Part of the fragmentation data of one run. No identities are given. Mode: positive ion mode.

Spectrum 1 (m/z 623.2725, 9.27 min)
545.2501,100% / 546.2523,91% / 573.2469,58% / 503.2404,56% / 514.2347,44% / 606.2740,44% / 513.2286,40% / 422.2465,39% / 504.2404,37% / 478.2290,35% / 536.2573,32% / 500.2128,31% / 535.2662,30% / 505.2183,29%

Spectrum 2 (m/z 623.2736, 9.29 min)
545.2583,100% / 475.2056,56% / 573.2427,55% / 605.2709,55% / 535.2618,54% / 226.9493,54% / 546.2576,45% / 460.2173,33% / 479.2384,32% / 536.2741,30% / 504.2401,29% / 493.2454,28% / 547.2613,28% / 537.2720,26%

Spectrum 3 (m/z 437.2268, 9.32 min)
435.2868,100% / 290.9792,93% / 313.2689,91% / 288.9150,81% / 294.1794,81% / 335.2977,76% / 406.2159,74% / 288.9423,69% / 313.0575,68% / 402.7533,66% / 435.2233,66% / 253.2193,65% / 320.8618,65% / 301.1606,63%

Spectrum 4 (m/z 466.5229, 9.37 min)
242.2867,100% / 374.2886,66% / 463.7805,59% / 232.1286,56% / 437.7427,56% / 291.8871,53% / 385.2418,53% / 127.1450,51% / 150.0074,51% / 464.2664,49% / 113.1490,46% / 226.9451,46% / 464.8169,45% / 464.9842,43%

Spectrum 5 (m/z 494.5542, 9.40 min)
226.9478,100% / 270.3118,99% / 431.1991,79% / 279.1243,76% / 321.8555,69% / 410.1404,69% / 463.7649,66% / 127.0369,64% / 242.2809,63% / 243.2911,63% / 402.4138,63% / 288.9170,61% / 492.4679,60% / 492.5450,59%

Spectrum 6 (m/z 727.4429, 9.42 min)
657.3634,100% / 226.9496,96% / 634.8727,93% / 725.3450,88% / 447.1989,80% / 593.8024,76% / 466.5305,75% / 476.3650,71% / 291.8556,70% / 592.9152,70% / 324.8654,68% / 464.2664,66% / 725.4014,66% / 242.9279,64%

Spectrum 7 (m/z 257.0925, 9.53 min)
190.1823,100% / 189.8750,85% / 159.0694,82% / 107.0841,79% / 187.0552,77% / 109.0996,71% / 195.1384,71% / 213.1524,71% / 214.1182,69% / 239.1429,69% / 186.8810,66% / 177.1108,65% / 196.0626,65% / 213.0100,65%

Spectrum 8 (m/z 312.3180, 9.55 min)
310.3145,100% / 310.1348,94% / 229.9018,56% / 106.9528,55% / 310.1978,52% / 183.0643,48% / 187.0607,45% / 271.1256,43% / 91.9780,42% / 217.1256,42%

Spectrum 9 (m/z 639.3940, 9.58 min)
226.9523,100% / 216.9203,93% / 574.3181,80% / 505.2848,70% / 572.2641,66% / 637.4465,66% / 563.3431,62% / 279.1445,60% / 308.8951,59% / 333.1584,57% / 631.4521,56% / 637.2109,56% / 227.9448,55% / 362.9314,55%

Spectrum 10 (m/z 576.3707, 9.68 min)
573.8997,100% / 574.3959,84% / 381.3015,82% / 189.9983,75% / 306.9321,71% / 558.2946,70% / 573.8669,69% / 565.4043,65% / 188.0991,64% / 93.0692,60% / 226.9536,60% / 294.9344,57% / 301.2090,56% / 377.1349,56%

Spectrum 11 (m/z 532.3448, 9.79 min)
530.5286,100% / 530.3837,63% / 529.3147,54% / 226.9525,52% / 362.9293,44% / 395.7577,44% / 529.8083,39% / 522.3685,37% / 153.0917,35% / 452.2430,35% / 358.2708,34% / 503.0987,33% / 521.8871,33% / 529.8746,33%

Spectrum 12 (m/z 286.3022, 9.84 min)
284.2913,100% / 243.8852,57% / 268.3011,50% / 139.1086,30% / 246.0401,30% / 268.0990,30% / 175.9735,29% / 244.8705,29% / 284.1143,29% / 245.0078,28% / 156.0985,27% / 159.0592,26% / 245.1044,26% / 284.3325,26%

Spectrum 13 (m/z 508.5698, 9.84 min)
438.3997,100% / 304.7877,91% / 189.0858,80% / 142.1201,78% / 333.1872,78% / 127.0356,77% / 271.1548,77% / 264.0505,75% / 421.2103,73% / 506.5198,73% / 470.1950,72% / 500.8602,72% / 505.5303,70% / 461.2224,69%

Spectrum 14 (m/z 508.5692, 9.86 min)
226.9524,100% / 284.2860,87% / 506.5634,76% / 499.9732,72% / 499.8513,70% / 399.7583,69% / 291.2299,64% / 479.8111,63% / 230.1214,58% / 425.1278,58% / 478.7479,58% / 490.5388,58% / 467.8234,56% / 153.0447,55%

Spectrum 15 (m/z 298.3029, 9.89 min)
293.1897,100% / 170.1501,86% / 129.9880,81% / 226.9591,65% / 296.1602,64% / 184.8829,62% / 182.8995,58% / 252.8705,58% / 185.8806,52%

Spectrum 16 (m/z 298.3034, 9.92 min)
258.2799,100% / 293.0468,69% / 259.2852,49% / 184.8886,48% / 252.8739,48% / 158.1617,44% / 158.9587,44% / 296.1761,40%

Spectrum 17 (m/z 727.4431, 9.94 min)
592.8081,100% / 456.8416,86% / 657.3575,64% / 226.9520,62% / 685.4388,52% / 723.5182,46% / 524.8234,42% / 723.4808,39% / 141.0921,38% / 386.1318,36% / 457.8473,36% / 221.9736,34% / 326.9026,34% / 240.0113,33%

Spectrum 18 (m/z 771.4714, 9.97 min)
226.9503,100% / 158.9622,68% / 430.9102,57% / 498.9040,51% / 566.8839,50% / 362.9234,34% / 635.8934,25% / 769.5037,24% / 307.7033,22% / 364.9476,20% / 469.9467,20% / 297.0953,19% / 500.9022,19% / 634.8835,19%

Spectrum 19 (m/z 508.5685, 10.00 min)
306.8989,100% / 437.2346,100% / 319.8626,78% / 309.2167,74% / 112.0463,73% / 256.2966,69% / 505.3373,69% / 226.9456,68% / 285.3301,68% / 506.7976,64% / 506.1974,59% / 317.1701,58% / 417.7331,57% / 468.3195,57%

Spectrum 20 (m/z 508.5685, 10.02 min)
306.2693,100% / 449.8009,97% / 487.5327,95% / 306.8896,79% / 308.8803,79% / 162.9380,75% / 324.3630,75% / 374.8803,72% / 445.2812,72% / 505.3282,72% / 371.8996,70% / 506.1607,70% / 142.0535,68% / 441.7686,68%

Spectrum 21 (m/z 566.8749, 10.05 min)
226.9489,100% / 430.9166,53% / 362.9240,52% / 158.9635,37% / 294.9368,32% / 565.3301,19% / 431.9115,17% / 363.9243,17% / 565.2880,12% / 460.0605,12% / 563.8623,12% / 499.3736,12% / 533.3533,12% / 227.9547,11%

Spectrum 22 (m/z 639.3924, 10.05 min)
158.9632,100% / 226.9508,97% / 569.3124,85% / 636.3937,61% / 515.2834,58% / 466.2242,57% / 145.0680,56% / 442.9037,53% / 637.3505,53% / 199.1007,49% / 251.1174,46% / 401.9308,45% / 225.1132,44% / 283.2595,44%

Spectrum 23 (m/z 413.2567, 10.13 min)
410.4695,100% / 171.0055,38% / 109.1006,26% / 343.1678,26% / 349.2785,24% / 302.1350,24% / 189.0099,23% / 105.0709,23% / 402.7928,23% / 411.4698,22% / 231.0767,21% / 110.0745,20% / 301.1317,16%

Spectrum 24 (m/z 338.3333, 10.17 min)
321.3126,100% / 247.2431,58% / 184.1660,54% / 125.0925,46% / 323.3242,43% / 149.1304,42% / 322.3122,40% / 163.1482,39% / 205.1868,39% / 237.2592,35% / 303.3050,35% / 254.2555,33% / 129.0479,32% / 95.0844,31%

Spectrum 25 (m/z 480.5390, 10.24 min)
478.7855,100% / 242.2846,91% / 478.2357,73% / 162.9410,67% / 411.2280,67% / 461.7747,63% / 257.3058,62% / 291.2343,62% / 432.7705,62% / 436.4564,61% / 226.9497,60% / 148.0464,57% / 446.2743,55% / 478.2706,55%

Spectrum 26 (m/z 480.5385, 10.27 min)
441.2998,100% / 248.2903,98% / 144.0775,91% / 210.1180,91% / 411.2220,91% / 477.3612,89% / 478.4713,85% / 270.3168,84% / 333.7146,82% / 474.3047,82% / 242.2897,80% / 303.1052,80% / 343.8806,80% / 189.0723,78%

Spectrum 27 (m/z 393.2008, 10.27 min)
224.9433,100% / 391.3282,85% / 256.2692,73% / 390.2697,69%

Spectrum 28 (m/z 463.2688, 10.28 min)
158.9656,100% / 242.2866,91% / 382.8503,88% / 428.7441,82% / 417.8679,77% / 226.9534,75% / 183.0266,74% / 190.9050,72% / 461.1674,71% / 460.8000,69% / 461.3855,69% / 219.0980,65% / 393.2074,65% / 452.2818,63%

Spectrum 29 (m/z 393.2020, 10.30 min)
393.2062,100% / 149.0207,14% / 188.8446,7% / 305.1451,7% / 390.3078,7% / 352.9293,7% / 391.2764,7% / 226.9440,6% / 232.9804,6% / 391.1853,4%

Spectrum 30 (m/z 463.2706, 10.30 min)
226.9528,100% / 425.2837,59% / 289.1312,58% / 211.1138,57% / 158.9660,51% / 127.1489,49% / 215.0943,44% / 457.3357,44% / 226.9770,41% / 256.9603,41% / 175.1503,40% / 460.4524,40% / 381.1413,37% / 461.4224,36%

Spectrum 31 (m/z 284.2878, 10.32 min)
233.8566,100% / 216.9230,94% / 243.8834,94% / 208.1862,90% / 233.8992,88% / 188.9790,76% / 118.9655,69%

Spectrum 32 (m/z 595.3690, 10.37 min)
595.3776,100% / 525.2997,13% / 226.9500,12% / 388.8521,10% / 362.9312,7% / 184.8910,7% / 592.4139,7% / 456.8371,6% / 593.3835,5% / 547.2735,5% / 265.9509,5% / 371.2284,5% / 197.9759,5% / 227.9510,5%

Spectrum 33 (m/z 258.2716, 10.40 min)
111.1151,100% / 144.9532,100% / 208.8706,92% / 256.2698,90% / 176.1296,86% / 217.8948,84% / 202.1230,82%

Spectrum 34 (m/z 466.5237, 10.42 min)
226.9472,100% / 427.2758,58% / 265.9609,57% / 463.2799,50% / 463.7802,34% / 408.1967,31% / 105.0692,30% / 428.2771,29% / 463.1789,28% / 242.2828,28% / 90.9749,26% / 279.9168,26% / 422.9613,26% / 271.1422,26%

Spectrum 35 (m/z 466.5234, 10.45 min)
463.2717,100% / 463.7767,79% / 119.0612,38% / 184.8905,37% / 294.1899,36% / 356.0708,36% / 329.1346,35% / 229.9591,34% / 463.4441,34% / 449.3531,31% / 227.9563,30% / 400.7949,30% / 265.9643,29% / 264.9410,28%

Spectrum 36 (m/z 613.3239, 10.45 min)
611.4203,100% / 226.9496,54% / 320.8629,44% / 442.2385,27% / 569.7388,26% / 592.6254,26% / 252.8697,24% / 158.9816,23% / 610.4476,23% / 611.2697,23% / 283.0857,22% / 404.9096,22% / 481.2699,22% / 573.3170,22%

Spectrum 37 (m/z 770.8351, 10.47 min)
226.9515,100% / 566.8895,67% / 498.9019,65% / 430.9146,59% / 634.8767,58% / 362.9263,47% / 499.9100,25% / 158.9648,22% / 227.9546,21% / 767.5385,18% / 494.5482,16% / 701.3790,16% / 702.8563,15% / 434.3131,14%

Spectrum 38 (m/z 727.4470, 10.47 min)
320.8626,100% / 524.8245,94% / 685.4414,71% / 252.8698,70% / 661.9087,67% / 158.9633,60% / 352.9153,57% / 184.8919,56% / 315.1778,56% / 541.9052,55% / 624.8464,55% / 662.8102,53% / 705.4838,53% / 365.0996,52%

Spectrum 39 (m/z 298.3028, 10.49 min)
184.8863,100% / 252.8751,44% / 296.2955,36% / 195.1259,35% / 64.9689,32% / 191.0231,32% / 237.8181,32% / 296.1447,31% / 186.9000,29% / 150.1192,29% / 158.9589,29% / 243.0398,28% / 185.8921,28% / 240.9437,26%

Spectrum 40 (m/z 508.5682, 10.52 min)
306.8931,100% / 310.3278,86% / 438.2335,76% / 275.9020,69% / 421.2234,69% / 505.5179,67% / 218.9214,65% / 405.2063,65% / 265.9822,64% / 312.2029,63% / 217.1903,60% / 256.2726,60% / 371.0570,60% / 271.3082,59%

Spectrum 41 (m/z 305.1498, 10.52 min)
303.1010,100% / 303.1350,92% / 215.8958,68% / 260.1714,41% / 219.0392,39% / 303.0292,39% / 238.8939,36% / 270.8768,35% / 216.8941,34%

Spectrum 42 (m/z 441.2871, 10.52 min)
438.2408,100% / 422.4334,59% / 188.0667,42% / 265.9627,41% / 306.8872,38% / 262.8783,37% / 133.0848,36% / 243.9315,36% / 281.9050,36% / 439.2418,36% / 288.8007,34% / 308.9304,32% / 315.1499,31% / 371.1644,31%

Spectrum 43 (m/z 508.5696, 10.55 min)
441.2928,100% / 438.2343,93% / 256.3035,81% / 226.9491,80% / 437.2343,56% / 442.2989,52% / 506.7934,43% / 319.6706,42% / 382.1869,42% / 149.1283,41% / 155.0733,41% / 373.2066,41% / 158.9601,39% / 393.2082,38%

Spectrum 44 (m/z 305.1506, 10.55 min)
303.1094,100% / 238.9059,32% / 289.1251,27% / 303.1441,20%

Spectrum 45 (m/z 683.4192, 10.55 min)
226.9505,100% / 613.3532,43% / 506.7441,39% / 351.1600,35% / 650.4321,35% / 681.4027,33% / 91.0393,33% / 295.1909,33% / 243.0895,32% / 512.2791,32% / 524.8245,32% / 605.2800,32% / 209.0891,31% / 389.8606,31%

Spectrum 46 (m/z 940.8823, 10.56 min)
522.5944,100% / 523.5987,53% / 524.5981,13% / 226.9516,13% / 200.9502,8% / 522.6677,7% / 430.9001,6% / 561.3887,5% / 833.7327,5% / 494.5694,5% / 284.0944,4% / 770.8571,4% / 257.0598,4% / 385.2293,4%

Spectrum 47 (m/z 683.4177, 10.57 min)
613.3481,100% / 341.3518,85% / 158.9666,75% / 226.9495,67% / 315.1639,52% / 675.7556,51% / 237.8122,49% / 517.1881,46% / 680.9560,46% / 412.7815,45% / 505.8578,45% / 209.0403,44% / 378.7722,44% / 502.9300,44%

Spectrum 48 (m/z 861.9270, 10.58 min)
441.2953,100% / 522.5936,74% / 523.5978,53% / 442.2993,30% / 226.9513,22% / 859.5338,21% / 315.1533,17% / 443.3076,13% / 388.8524,12% / 524.6135,12% / 320.8594,12% / 430.9069,10% / 660.7953,10% / 470.3554,8%

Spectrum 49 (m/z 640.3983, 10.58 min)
443.3150,100% / 362.9202,93% / 637.4702,75% / 620.6697,70% / 95.0673,67% / 604.8105,60% / 558.8456,59% / 371.8240,58% / 122.0969,57% / 309.9771,55% / 624.5583,54% / 301.1748,52% / 638.5635,52% / 187.0988,51%

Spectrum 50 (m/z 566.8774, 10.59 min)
430.9108,100% / 362.9251,95% / 226.9487,60% / 158.9622,35% / 565.3669,25% / 304.1593,18% / 294.9384,17% / 564.4949,16% / 431.9129,12% / 498.8965,12% / 549.4138,11% / 564.6003,11% / 398.4749,11% / 441.3304,10%

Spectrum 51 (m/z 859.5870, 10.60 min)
441.2966,100% / 442.3025,26% / 522.5945,22% / 523.6006,12% / 226.9509,10% / 315.1540,8% / 158.9635,7% / 362.9195,6% / 443.3069,6% / 444.3251,6% / 857.5428,6% / 420.9545,5% / 592.7511,5% / 448.8636,5%

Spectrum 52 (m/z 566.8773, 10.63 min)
226.9495,100% / 430.9120,79% / 362.9211,43% / 158.9629,27% / 294.9369,23% / 184.8902,15% / 565.3408,15% / 227.9635,14% / 298.9689,14% / 384.2103,14% / 534.3468,13% / 265.9769,13% / 269.9665,13% / 495.8485,13%

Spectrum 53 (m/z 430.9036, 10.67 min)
226.9505,100% / 429.3141,18% / 429.2161,12% / 362.9249,11% / 90.9743,8% / 363.1700,8% / 429.2538,8% / 242.9249,6% / 383.8279,6% / 329.1848,6% / 158.9635,5% / 228.9502,5% / 167.0261,5% / 210.0888,5%

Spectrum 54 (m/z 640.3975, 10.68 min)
226.9527,100% / 158.9600,93% / 127.0392,60% / 283.2662,56% / 570.3464,52% / 97.0589,51% / 621.3086,51% / 133.0169,50% / 221.0524,48% / 301.1693,47% / 637.3879,44% / 638.8745,44% / 200.9498,43% / 288.9287,43%

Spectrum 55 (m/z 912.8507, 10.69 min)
494.5646,100% / 495.5685,40% / 226.9500,32% / 496.5656,15% / 441.2993,11% / 265.9589,7% / 480.5483,6% / 430.9087,6% / 362.9202,5% / 522.5886,5% / 843.4788,5% / 443.2848,5% / 446.9593,5% / 551.2765,5%

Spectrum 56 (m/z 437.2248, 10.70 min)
320.8565,100% / 322.8567,68% / 378.9103,64% / 181.8432,62% / 185.8896,54% / 435.2043,54% / 434.2747,53% / 434.3742,51% / 434.3078,48% / 435.2914,48% / 158.9635,47% / 393.2507,46% / 434.4613,46% / 389.8558,44%

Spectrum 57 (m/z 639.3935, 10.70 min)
570.3207,100% / 637.3828,76% / 495.2581,44% / 569.3079,43% / 355.7393,42% / 158.9603,41% / 430.9093,40% / 513.2813,38% / 442.8820,36% / 571.3249,35% / 617.9434,35% / 362.9282,34% / 383.0672,34% / 313.2788,33%

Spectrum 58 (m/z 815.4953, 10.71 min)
539.2644,100% / 226.9487,49% / 538.2584,46% / 540.2655,38% / 566.9185,25% / 618.6066,25% / 546.9100,25% / 542.2096,22% / 200.8623,21% / 345.2539,21% / 207.1275,20% / 441.2994,20% / 481.5479,19% / 189.0854,18%

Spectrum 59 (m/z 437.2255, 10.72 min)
252.8709,100% / 300.9774,69% / 184.8920,58% / 278.1043,57% / 433.5249,53% / 226.9534,51% / 407.2272,49% / 214.2577,48% / 339.6853,48% / 435.3129,47% / 434.2873,46% / 242.2805,45% / 416.7369,45% / 302.1767,44%

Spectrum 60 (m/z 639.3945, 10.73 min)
155.0682,100% / 569.3087,100% / 171.0577,82% / 283.2668,80% / 226.9522,76% / 430.9055,73% / 637.3949,73% / 257.0979,61% / 569.3721,61% / 637.4605,60% / 529.8104,56% / 301.1732,54% / 284.2818,53% / 505.9509,53%

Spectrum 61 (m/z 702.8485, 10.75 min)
430.9158,100% / 226.9521,57% / 158.9659,33% / 362.9264,25% / 498.9019,21% / 265.9653,15% / 566.8947,14% / 469.9330,13% / 431.2135,12% / 699.3253,12% / 568.8858,11% / 90.9742,9% / 129.9820,9% / 295.9345,9%

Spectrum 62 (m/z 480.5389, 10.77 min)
441.2966,100% / 442.3025,28% / 477.3083,9% / 264.9121,6% / 411.2506,6% / 478.2290,5% / 142.1418,5% / 196.9952,5% / 426.9618,5% / 441.0176,5% / 254.1487,4% / 352.8148,4% / 450.2358,4% / 178.1164,4%

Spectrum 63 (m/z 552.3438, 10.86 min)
550.6268,100% / 549.3477,77% / 215.0891,71% / 550.3625,63% / 216.9261,54% / 284.9069,48% / 201.0772,47% / 243.1206,44% / 265.9623,43% / 282.2791,43% / 549.1805,43% / 454.3029,42% / 136.1062,41% / 298.3591,41%

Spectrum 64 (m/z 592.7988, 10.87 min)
456.8400,100% / 184.8948,97% / 173.0774,77% / 525.2810,74% / 590.4308,66% / 391.0839,60% / 392.9676,55% / 590.8860,51% / 230.9319,49% / 362.9237,47% / 562.3655,47% / 252.8793,46% / 332.8278,45% / 158.9668,43%

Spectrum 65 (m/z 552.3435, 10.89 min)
226.9481,100% / 550.6237,92% / 122.0953,49% / 549.3733,49% / 254.2848,47% / 481.2548,42% / 282.3093,34% / 503.2409,30% / 519.3293,29% / 530.4894,28% / 531.6819,28% / 240.2430,27% / 441.3014,27% / 193.1998,26%

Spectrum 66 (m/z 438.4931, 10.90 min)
301.1740,100% / 242.2887,82% / 406.2080,79% / 436.4720,68% / 214.2535,63% / 325.0641,59% / 436.2896,57% / 268.1620,54% / 258.9341,52%

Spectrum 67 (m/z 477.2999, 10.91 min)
256.3017,100% / 475.2935,80% / 475.4840,57% / 253.8667,56% / 167.0344,55% / 213.1239,53% / 475.7982,52% / 135.0036,51% / 226.9483,51% / 337.1514,48% / 127.1519,46% / 156.1737,46% / 433.3195,46% / 228.1974,45%

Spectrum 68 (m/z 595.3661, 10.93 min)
525.2808,100% / 526.2939,98% / 158.9670,79% / 184.8870,76% / 388.8480,53% / 593.3521,50% / 456.8391,45% / 239.0267,44% / 430.9198,42% / 592.3170,42% / 266.2814,40% / 456.3131,40% / 252.8878,39% / 254.1459,39%

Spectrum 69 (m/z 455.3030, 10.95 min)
453.2903,100% / 320.8627,89% / 337.1923,64% / 453.2357,61% / 123.0908,45% / 419.4113,42% / 175.0113,41% / 184.8893,40% / 362.9353,40% / 388.9497,40% / 187.0552,38% / 414.2726,38% / 453.3321,36% / 329.1310,35%

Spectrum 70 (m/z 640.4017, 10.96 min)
569.3183,100% / 570.3196,91% / 637.4594,61% / 108.0875,54% / 265.9550,52% / 135.0055,51% / 339.1834,51% / 247.2000,48% / 638.6859,47% / 184.8947,45% / 504.9583,45% / 117.0888,44% / 507.1792,44% / 357.1307,43%

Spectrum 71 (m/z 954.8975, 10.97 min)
522.5965,100% / 523.5972,63% / 226.9540,39% / 524.6049,15% / 498.9058,11% / 362.9265,10% / 520.5682,9% / 161.1143,8% / 259.2730,8% / 438.4983,8% / 342.7595,8% / 295.1842,8% / 401.2214,8% / 485.9840,8%

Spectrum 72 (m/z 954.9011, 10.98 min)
522.5940,100% / 523.5980,37% / 524.5997,18% / 438.4971,7% / 413.9417,7% / 226.9532,7% / 470.0045,6% / 398.9511,6% / 273.3153,6% / 430.9220,6% / 311.9312,6% / 401.9276,6% / 536.5843,6% / 466.5531,5%

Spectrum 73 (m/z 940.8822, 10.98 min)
522.5976,100% / 523.5997,34% / 226.9511,32% / 508.5778,22% / 566.8834,17% / 634.8761,15% / 524.6022,14% / 704.8604,12% / 265.9626,11% / 509.5811,10% / 938.5729,9% / 770.9661,8% / 872.8395,8% / 90.0297,8%

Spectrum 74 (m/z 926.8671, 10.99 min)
494.5624,100% / 495.5687,35% / 508.5798,15% / 362.9261,14% / 226.9511,12% / 496.5640,9% / 158.9601,8% / 435.1754,7% / 90.9765,6% / 684.2758,6% / 922.0076,6% / 860.5405,6% / 470.7902,6% / 719.8444,6%

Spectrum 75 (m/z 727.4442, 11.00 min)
685.4326,100% / 311.2922,34% / 592.8057,32% / 430.9059,29% / 294.9358,26% / 725.7422,26% / 524.8230,24% / 420.9082,23% / 724.6113,22% / 642.3657,21% / 456.8344,20% / 265.9589,19% / 252.8736,18% / 686.3665,18%

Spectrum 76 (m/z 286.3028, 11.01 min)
284.2956,100% / 261.8945,66% / 120.1102,64% / 192.8761,58% / 202.8620,55% / 284.3266,55% / 268.2984,51% / 192.9238,34%

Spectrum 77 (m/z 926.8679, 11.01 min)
494.5647,100% / 495.5648,36% / 226.9516,20% / 496.5680,19% / 508.5806,19% / 438.4915,8% / 455.3036,6% / 430.9113,6% / 651.8461,6% / 271.2302,6% / 638.4822,6% / 265.9696,5% / 685.8712,5% / 209.0142,5%

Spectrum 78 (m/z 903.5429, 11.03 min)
226.9496,100% / 661.3045,89% / 575.2587,56% / 576.2681,44% / 515.2411,43% / 702.8618,38% / 498.8886,36% / 634.8740,33% / 662.3134,33% / 770.8344,28% / 516.2504,28% / 663.3124,24% / 459.2288,23% / 520.2399,23%

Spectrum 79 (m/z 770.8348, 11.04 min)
430.9089,100% / 566.8970,70% / 226.9496,64% / 498.9019,62% / 362.9222,49% / 634.8701,45% / 158.9636,36% / 431.9189,25% / 499.9132,22% / 767.5405,21% / 430.9596,19% / 108.0797,18% / 768.5514,17% / 265.9610,17%

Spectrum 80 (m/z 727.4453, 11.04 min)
685.4335,100% / 592.7981,71% / 226.9509,69% / 252.8707,67% / 524.8198,66% / 657.3813,56% / 260.1324,52% / 660.8102,52% / 219.1891,50% / 725.4553,49% / 551.8422,44% / 227.0645,43% / 217.0814,42% / 320.8678,42%

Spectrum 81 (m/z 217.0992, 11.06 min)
215.1285,100% / 215.0856,39% / 199.1705,37% / 215.0506,35%

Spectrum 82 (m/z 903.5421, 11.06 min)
661.3013,100% / 226.9520,72% / 575.2596,54% / 662.3040,47% / 362.9216,40% / 576.2640,38% / 487.2374,28% / 634.8857,25% / 515.2435,24% / 702.8557,24% / 519.2404,23% / 455.3044,21% / 593.2759,17% / 265.9571,16%

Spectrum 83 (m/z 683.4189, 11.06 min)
681.4066,100% / 496.2641,94% / 681.4757,88% / 226.9474,83% / 158.9625,78% / 495.2515,78% / 613.3430,74% / 402.9403,65% / 525.0239,61% / 430.9182,60% / 650.4102,57% / 348.1706,55% / 230.1154,53% / 679.5327,51%

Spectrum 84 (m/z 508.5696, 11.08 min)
441.2973,100% / 437.2370,62% / 265.9623,44% / 270.3002,43% / 442.2928,43% / 284.2924,35% / 256.2659,34% / 392.9360,34% / 304.9842,33% / 228.2328,32% / 454.0271,31% / 262.1072,29% / 306.8938,29% / 506.3108,29%

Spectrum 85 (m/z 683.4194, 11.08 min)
226.9508,100% / 158.9608,64% / 613.3281,62% / 681.7649,53% / 390.9658,49% / 451.2239,44% / 173.0970,42% / 210.0399,42% / 230.9288,42% / 203.0634,41% / 386.9227,40% / 446.9007,40% / 681.4327,39% / 441.2928,38%

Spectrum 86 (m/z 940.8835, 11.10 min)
522.5967,100% / 936.5603,54% / 226.9504,40% / 523.6022,35% / 937.5580,35% / 508.5771,34% / 579.2594,25% / 581.2579,20% / 362.9250,19% / 535.2640,19% / 509.5785,18% / 580.2593,17% / 430.9116,15% / 464.2657,14%

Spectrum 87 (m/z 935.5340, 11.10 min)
579.2628,100% / 534.2624,68% / 580.2626,50% / 504.2505,47% / 522.5973,47% / 503.2437,41% / 226.9501,38% / 932.5916,31% / 638.2751,28% / 535.2586,26% / 465.2308,25% / 476.2532,25% / 639.2819,22% / 505.2529,20%

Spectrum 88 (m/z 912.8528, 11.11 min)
494.5663,100% / 226.9524,33% / 495.5710,28% / 496.5745,22% / 200.9507,18% / 430.9130,17% / 265.9630,14% / 481.5703,14% / 523.6022,12% / 480.5510,11% / 853.5256,11% / 910.5575,11% / 512.7805,10% / 191.1749,9%

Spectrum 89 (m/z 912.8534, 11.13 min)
494.5616,100% / 495.5671,63% / 226.9512,57% / 362.9309,27% / 480.5457,27% / 496.5729,18% / 910.5498,17% / 854.5492,13% / 853.5175,11% / 909.9064,11% / 909.6742,10% / 227.1212,10% / 227.9558,10% / 297.0811,10%

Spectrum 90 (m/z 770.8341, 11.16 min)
226.9493,100% / 634.8744,33% / 362.9245,31% / 498.8997,25% / 265.9591,24% / 566.8878,20% / 430.9138,19% / 702.8676,14% / 354.0857,12% / 180.0921,12% / 703.8525,12% / 294.9367,11% / 704.9693,11% / 228.9634,11%

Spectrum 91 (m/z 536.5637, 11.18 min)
284.2922,100% / 265.9616,57% / 129.9883,54% / 336.9351,45% / 494.5434,38% / 256.2627,36% / 478.5315,34% / 226.9477,33% / 353.3155,29% / 333.3691,29% / 533.9791,28% / 213.0826,27% / 284.7625,26% / 285.2898,25%

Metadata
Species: Cyanobacteria
MS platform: maXis
Preparation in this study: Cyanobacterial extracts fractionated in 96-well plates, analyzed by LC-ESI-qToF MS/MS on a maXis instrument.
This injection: method: LC-ESI-qToF MS/MS, maXis
Project: Cyanobacteria
